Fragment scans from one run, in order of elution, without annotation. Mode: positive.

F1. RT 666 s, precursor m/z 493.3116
strong (>30%): 493.3117
medium (5-30%): 90.9747 158.9618
weak (<5%): 218.9203

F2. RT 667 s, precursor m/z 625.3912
strong (>30%): 622.0283 625.3900
medium (5-30%): 477.9899 540.0065 623.0333
weak (<5%): 80.9459 90.9758 158.9621 216.9222 218.9171 226.9477 311.9473 331.9487 351.9574 393.9717 413.9700 415.9786 455.9913 457.9856 475.9940 558.0178 559.0303

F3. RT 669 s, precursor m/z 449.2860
strong (>30%): 449.2855
medium (5-30%): 90.9748 187.0340
weak (<5%): 80.9458 176.0642 447.2953

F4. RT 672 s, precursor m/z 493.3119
strong (>30%): 493.3121
medium (5-30%): 90.9753
weak (<5%): 158.9597 162.0478 218.9146

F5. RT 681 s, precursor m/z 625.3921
strong (>30%): 622.0281 625.3918
medium (5-30%): 477.9866 540.0052 558.0108 559.5145 623.0314
weak (<5%): 216.9220 218.9146 226.9522 282.2791 331.9550 393.9702 415.9742 455.9920 457.9800 475.9950 489.1242 539.9228 541.0040 559.0077 560.5157

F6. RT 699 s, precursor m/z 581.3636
strong (>30%): 581.3659
weak (<5%): 80.9464 158.9612 218.9135 226.9521 579.3381

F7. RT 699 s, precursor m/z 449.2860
strong (>30%): 449.2851
medium (5-30%): 90.9737 175.0320 176.0641 216.9206 315.1880
weak (<5%): 158.9600 316.1847

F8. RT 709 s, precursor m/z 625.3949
strong (>30%): 622.0273 625.3901
medium (5-30%): 216.9206 226.9477 540.0077 558.0192 623.0327
weak (<5%): 90.9734 158.9604 222.9779 266.9956 331.9562 352.9042 355.0677 393.9665 455.9844 475.9894 477.9921 478.9969 541.0115 621.9268

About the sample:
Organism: Homo sapiens
Mass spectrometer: maXis
Preparation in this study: Feces extracted in 50% MeOH with sulfamethazine, diluted 10x, C18 reversed-phase UHPLC on a Bruker maXis Impact QTOF.
Study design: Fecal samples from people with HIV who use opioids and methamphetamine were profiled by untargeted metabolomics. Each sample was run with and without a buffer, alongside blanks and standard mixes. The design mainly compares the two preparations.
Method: C18 RP-UHPLC, Bruker maXis Impact
Material: feces
Treatment: no buffer
Extract: 50% methanol
Clinical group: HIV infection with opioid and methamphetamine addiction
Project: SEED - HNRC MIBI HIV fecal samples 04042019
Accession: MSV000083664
